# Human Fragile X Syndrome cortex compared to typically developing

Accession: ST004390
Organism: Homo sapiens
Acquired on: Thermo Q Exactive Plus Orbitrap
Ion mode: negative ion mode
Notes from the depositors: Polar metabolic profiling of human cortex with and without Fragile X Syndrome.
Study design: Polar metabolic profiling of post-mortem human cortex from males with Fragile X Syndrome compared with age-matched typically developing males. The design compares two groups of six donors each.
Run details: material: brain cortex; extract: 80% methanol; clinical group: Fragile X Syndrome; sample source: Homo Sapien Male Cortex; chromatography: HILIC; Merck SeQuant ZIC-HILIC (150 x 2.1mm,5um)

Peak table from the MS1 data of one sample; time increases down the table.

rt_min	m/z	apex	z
4.92	482.198	3.1e4	-
4.92	140.034	3.0e4	-
4.92	338.037	2.8e4	-
4.92	591.106	3.2e4	-
4.94	322.092	1.2e5	1
4.94	425.014	1.2e5	-
4.94	110.024	1.0e5	-
4.94	245.078	7.9e4	-
4.94	89.020	5.6e4	-
4.94	189.003	5.1e4	-
4.94	198.113	4.9e4	-
4.94	480.113	4.8e4	-
4.94	448.177	4.3e4	-
4.94	423.065	4.1e4	1
4.94	153.091	3.9e4	-
4.94	180.033	3.7e4	-
4.95	401.083	2.3e5	1
4.95	481.194	1.3e5	-
4.97	494.122	1.7e5	-
4.97	84.950	1.4e5	-
4.97	422.088	7.2e4	-
4.97	200.056	6.6e4	-
4.97	413.168	5.5e4	-
4.97	100.039	4.4e4	-
4.97	403.166	3.6e4	-
4.97	77.968	3.5e4	-
4.97	417.057	3.4e4	1
4.97	509.218	3.3e4	-
4.99	424.017	3.3e4	-
4.99	406.093	3.2e4	-
4.99	194.905	3.1e4	-
4.99	404.131	1.2e5	-
5.01	447.174	1.8e5	-
5.01	71.012	1.1e5	-
5.01	89.018	8.6e4	-
5.01	191.019	7.2e4	-
5.01	559.104	6.2e4	1
5.01	88.995	4.9e4	-
5.01	89.012	3.8e4	-
5.01	201.113	3.2e4	-
5.01	372.105	3.2e4	-
5.01	134.978	3.1e4	-
5.01	333.094	3.1e4	-
5.01	426.015	2.8e4	-
5.02	279.068	3.0e4	-
5.04	89.020	1.9e5	-
5.04	437.068	1.5e5	-
5.04	157.050	5.9e4	-
5.04	197.005	3.7e4	-
5.04	93.008	2.8e4	-
5.06	340.084	2.6e5	-
5.06	135.024	2.5e5	-
5.06	201.057	1.2e5	-
5.06	229.052	5.7e4	-
5.06	124.039	4.0e4	-
5.06	436.072	3.9e4	-
5.06	93.016	3.9e4	-
5.06	200.061	3.1e4	-
5.07	343.095	8.4e4	1
5.09	173.092	2.4e5	-
5.09	253.131	1.8e5	-
5.09	281.115	8.5e4	-
5.09	135.046	7.5e4	-
5.09	114.023	3.1e4	-
5.09	315.168	2.9e4	-
5.11	315.034	1.2e5	1
5.11	134.979	5.8e4	-
5.11	254.990	3.7e4	-
5.11	374.157	3.5e4	-
5.11	438.070	3.2e4	-
5.13	194.996	1.7e5	-
5.13	135.081	9.3e4	-
5.13	294.049	6.0e4	-
5.13	254.134	3.2e4	-
5.16	103.039	3.0e5	-
5.16	281.126	3.0e5	1
5.16	132.056	2.4e5	-
5.16	131.035	1.2e5	-
5.16	130.040	1.2e5	-
5.16	171.066	1.2e5	-
5.16	120.056	1.1e5	-
5.16	134.979	1.1e5	-
5.16	206.049	8.0e4	-
5.16	83.024	6.8e4	-
5.16	93.008	5.9e4	-
5.16	162.957	5.0e4	-
5.16	137.060	4.4e4	-
5.16	262.087	4.3e4	-
5.16	229.083	3.1e4	-
5.16	194.905	3.0e4	-
5.16	228.088	2.9e4	-
5.16	361.124	2.9e4	-
5.18	172.986	1.3e5	-
5.18	301.152	6.2e4	-
5.18	274.141	5.6e4	-
5.18	504.140	5.0e4	-
5.18	304.152	4.8e4	-
5.18	473.055	4.7e4	-
5.18	526.122	3.2e4	-
5.18	168.049	3.0e4	-
5.20	346.119	2.0e5	1
5.20	137.034	1.4e5	-
5.20	609.094	9.1e4	1
5.20	276.102	5.5e4	-
5.20	429.078	5.3e4	-
5.20	204.087	4.8e4	-
5.20	446.953	4.4e4	-
5.20	97.149	4.2e4	-
5.20	124.039	4.1e4	-
5.20	337.016	3.6e4	-
5.20	261.099	3.1e4	-
5.20	375.189	3.0e4	1
5.23	251.104	9.7e4	-
5.23	234.956	7.6e4	-
5.23	452.076	6.8e4	-
5.23	186.114	3.4e4	-
5.23	318.082	3.0e4	-
5.23	603.076	2.9e4	-
5.23	258.079	1.0e5	1
5.23	257.083	2.9e4	-
5.25	244.130	2.5e5	1
5.25	89.013	2.4e5	-
5.25	154.050	2.2e5	-
5.25	213.008	2.1e5	-
5.25	223.028	1.3e5	-
5.25	117.035	1.3e5	-
5.25	204.106	1.1e5	-
5.25	93.027	1.0e5	-
5.25	467.047	7.8e4	-
5.25	226.968	6.1e4	-
5.25	137.030	5.3e4	-
5.25	918.985	4.2e4	-
5.25	136.996	3.7e4	-
5.25	130.135	3.7e4	-
5.26	252.035	4.1e4	-
5.27	114.055	2.9e5	-
5.27	311.026	1.3e5	-
5.27	187.032	1.3e5	-
5.27	348.057	5.6e4	-
5.27	213.143	4.7e4	-
5.27	445.056	4.0e4	1
5.27	331.008	4.0e4	-
5.27	587.099	3.3e4	1
5.27	331.162	3.1e4	-
5.28	318.131	4.9e4	-
5.30	294.055	3.1e5	-
5.30	309.026	2.6e5	-
5.30	135.014	1.8e5	-
5.30	289.986	1.3e5	-
5.30	134.980	1.2e5	-
5.30	135.044	9.3e4	-
5.30	220.008	6.9e4	-
5.30	237.088	6.1e4	-
5.30	271.070	6.0e4	-
5.30	237.005	5.0e4	-
5.30	220.146	4.2e4	-
5.30	625.068	3.3e4	-
5.30	347.078	3.2e4	-
5.30	392.960	3.1e4	-
5.30	252.107	3.0e4	-
5.30	227.165	2.9e4	-
5.30	251.969	2.8e4	-
5.32	75.007	1.3e5	-
5.32	348.953	8.3e4	-
5.32	159.066	4.7e4	-
5.32	247.045	4.2e4	-
5.32	258.921	4.1e4	-
5.32	220.178	3.1e4	-
5.33	298.990	5.4e4	-
5.33	320.044	3.4e4	-
5.35	131.083	1.2e5	-
5.35	328.040	1.2e5	-
5.35	162.022	9.9e4	-
5.35	132.090	9.7e4	-
5.35	375.104	7.5e4	-
5.35	310.030	7.0e4	-
5.35	92.049	6.2e4	-
5.35	154.946	6.1e4	-
5.35	132.093	5.8e4	-
5.35	301.121	5.6e4	-
5.35	186.958	4.5e4	-
5.35	324.093	3.8e4	-
5.35	309.017	3.1e4	-
5.35	240.871	3.1e4	-
5.35	316.982	2.9e4	-
5.37	121.040	1.7e5	-
5.37	296.100	6.6e4	-
5.37	97.149	6.3e4	-
5.37	187.015	5.8e4	-
5.37	424.134	5.4e4	-
5.37	315.101	4.9e4	-
5.37	227.086	4.8e4	-
5.37	74.991	3.9e4	-
5.37	236.009	3.5e4	-
5.37	267.110	3.0e4	-
5.39	135.036	2.0e5	-
5.39	271.975	1.8e5	1
5.39	172.957	1.2e5	-
5.39	272.973	1.2e5	-
5.39	114.023	9.1e4	-
5.39	287.059	8.7e4	-
5.39	290.983	6.7e4	-
5.39	130.134	5.6e4	-
5.39	125.046	5.2e4	-
5.39	354.093	5.2e4	-
5.39	220.178	4.2e4	-
5.39	366.963	4.2e4	-
5.39	293.126	4.0e4	-
5.40	287.990	2.2e5	-
5.40	446.129	3.5e4	-
5.40	393.128	3.0e4	-
5.42	115.020	2.9e5	-
5.42	264.074	1.7e5	-
5.42	192.001	1.1e5	-
5.42	205.065	6.2e4	-
5.42	302.030	5.8e4	1
5.42	288.108	5.8e4	-
5.42	133.030	5.7e4	-
5.42	336.899	5.0e4	-
5.42	283.256	4.8e4	-
5.42	252.965	4.6e4	-
5.42	290.991	4.3e4	-
5.42	211.008	4.0e4	-
5.42	409.148	3.1e4	-
5.42	583.115	3.3e4	1
5.44	372.105	1.2e5	-
5.44	235.039	5.0e4	-
5.44	261.066	4.8e4	-
5.44	326.082	3.9e4	-
5.44	222.011	3.0e4	-
5.44	425.094	1.3e5	1
5.44	444.077	8.3e4	1
5.46	187.050	1.5e5	-
5.46	130.091	1.2e5	-
5.46	84.044	8.0e4	-
5.46	257.089	7.8e4	-
5.46	371.127	4.5e4	-
5.46	197.005	4.4e4	-
5.46	270.079	3.6e4	-
5.46	355.107	3.5e4	-
5.46	270.252	3.1e4	-
5.49	172.061	3.0e5	-
5.49	187.125	5.4e4	-
5.49	168.049	4.2e4	-
5.49	437.081	3.8e4	-
5.49	576.119	3.6e4	-
5.49	276.018	2.8e4	-
5.49	233.084	6.8e4	-
5.51	386.132	1.4e5	1
5.51	217.052	5.9e4	-
5.51	283.273	2.8e4	-
5.53	365.091	1.8e5	-
5.53	322.041	6.4e4	-
5.53	364.095	5.6e4	-
5.53	74.992	5.0e4	-
5.56	112.984	7.2e4	-
5.56	368.108	5.9e4	-
5.56	110.071	5.3e4	-
5.56	205.065	4.6e4	-
5.56	933.002	4.3e4	-
5.56	232.028	4.1e4	-
5.56	320.085	2.9e4	-
5.58	128.029	2.2e5	-
5.58	184.097	1.7e5	-
5.58	89.050	1.2e5	-
5.58	168.014	3.9e4	-
5.58	199.097	3.3e4	-
5.58	462.221	3.1e4	-
5.58	347.098	3.1e4	-
5.58	317.125	3.0e4	-
5.58	136.996	3.0e4	-
5.58	110.023	2.9e4	-
5.61	208.072	2.9e5	1
5.61	128.042	9.7e4	-
5.61	130.091	9.3e4	-
5.61	247.063	6.6e4	1
5.61	128.021	4.9e4	-
5.61	189.131	4.7e4	-
5.61	109.076	3.4e4	-
5.61	113.060	3.3e4	-
5.63	128.028	2.2e5	-
5.63	154.061	6.6e4	-
5.63	267.085	3.7e4	-
5.63	201.113	3.6e4	-
5.63	152.001	3.5e4	-
5.63	117.035	3.0e4	-
5.65	133.991	3.8e4	-
5.65	301.042	3.4e4	-
5.65	118.050	3.0e4	-
5.65	137.035	2.9e4	-
5.68	107.035	2.4e5	-
5.68	109.040	2.3e5	-
5.68	83.024	1.6e5	-
5.68	132.055	1.5e5	-
5.68	128.049	1.2e5	-
5.68	145.051	1.2e5	-
5.68	237.092	9.9e4	-
5.68	89.032	8.2e4	-
5.68	128.018	7.9e4	-
5.68	120.056	7.7e4	-
5.68	164.082	7.7e4	-
5.68	171.066	6.4e4	-
5.68	82.040	5.3e4	-
5.68	123.055	4.3e4	-
5.68	485.164	3.8e4	1
5.68	130.101	3.3e4	-
5.68	132.093	3.2e4	-
5.68	93.008	2.9e4	-
5.70	150.016	3.1e5	-
5.70	115.075	2.9e5	-
5.70	89.020	2.0e5	-
5.70	289.056	1.4e5	1
5.70	130.081	9.5e4	-
5.70	130.091	8.9e4	-
5.70	128.019	7.0e4	-
5.70	154.086	6.8e4	-
5.70	247.093	6.0e4	-
5.70	178.071	4.6e4	-
5.70	113.047	3.5e4	-
5.70	155.107	3.1e4	-
5.70	165.066	3.0e4	-
5.70	918.985	3.0e4	-
5.70	146.965	2.8e4	-
5.73	128.029	3.1e5	-
5.73	143.107	2.6e5	-
5.73	557.137	1.4e5	1
5.73	268.071	1.2e5	-
5.73	127.987	1.1e5	-
5.73	137.060	4.1e4	-
5.73	708.161	4.0e4	-
5.73	507.146	4.0e4	1
5.73	126.055	3.5e4	-
5.73	179.055	3.5e4	-
5.73	305.030	3.2e4	-
5.73	419.102	6.5e4	-
5.75	257.078	1.6e5	-
5.75	128.042	9.1e4	-
5.75	128.050	6.9e4	-
5.75	169.017	4.3e4	-
5.75	434.072	4.1e4	1
5.75	133.050	3.9e4	-
5.75	403.156	7.9e4	-
5.77	116.070	3.0e5	1
5.77	535.155	1.8e5	1
5.77	339.123	6.8e4	-
5.77	280.063	6.6e4	-
5.77	267.089	5.2e4	-
5.77	147.065	4.7e4	-
5.77	182.048	4.0e4	-
5.80	129.031	2.1e5	-
5.80	119.034	1.1e5	-
5.80	543.141	9.0e4	-
5.80	322.115	7.8e4	1
5.80	227.960	4.3e4	-
5.80	93.016	4.1e4	-
5.80	117.054	4.0e4	-
5.80	197.068	3.8e4	-
5.80	125.096	3.5e4	-
5.80	352.051	3.4e4	-
5.80	330.069	1.4e5	-
5.82	230.114	9.4e4	1
5.82	397.120	8.9e4	-
5.82	267.062	4.9e4	-
5.83	425.112	3.3e4	-
5.85	128.030	2.9e5	-
5.85	213.012	1.1e5	-
5.85	128.044	8.2e4	-
5.85	478.162	5.1e4	-
5.85	295.034	4.9e4	-
5.85	430.085	4.6e4	1
5.85	177.059	2.9e4	-
5.87	336.105	1.2e5	1
5.87	150.038	1.0e5	-
5.87	127.987	9.0e4	-
5.87	245.078	7.2e4	-
5.87	100.039	6.5e4	-
5.87	569.123	5.9e4	-
5.87	265.094	3.2e4	-
5.87	153.991	2.9e4	-
5.87	319.097	3.2e4	-
5.89	74.023	1.8e5	-
5.89	246.109	5.7e4	-
5.89	185.117	5.2e4	-
5.92	144.029	2.5e5	-
5.92	149.046	1.1e5	-
5.92	155.009	1.1e5	-
5.92	229.048	8.4e4	-
5.92	165.990	4.2e4	-
5.92	188.075	3.9e4	-
5.92	460.115	3.9e4	1
5.92	137.035	3.7e4	-
5.92	290.136	3.5e4	-
5.92	123.055	3.3e4	-
5.92	128.045	3.3e4	-
5.92	124.049	3.0e4	-
5.92	170.081	3.0e4	-
5.92	142.050	2.8e4	-
5.92	449.025	7.1e4	-
5.94	129.018	2.2e5	-
5.94	82.028	1.3e5	-
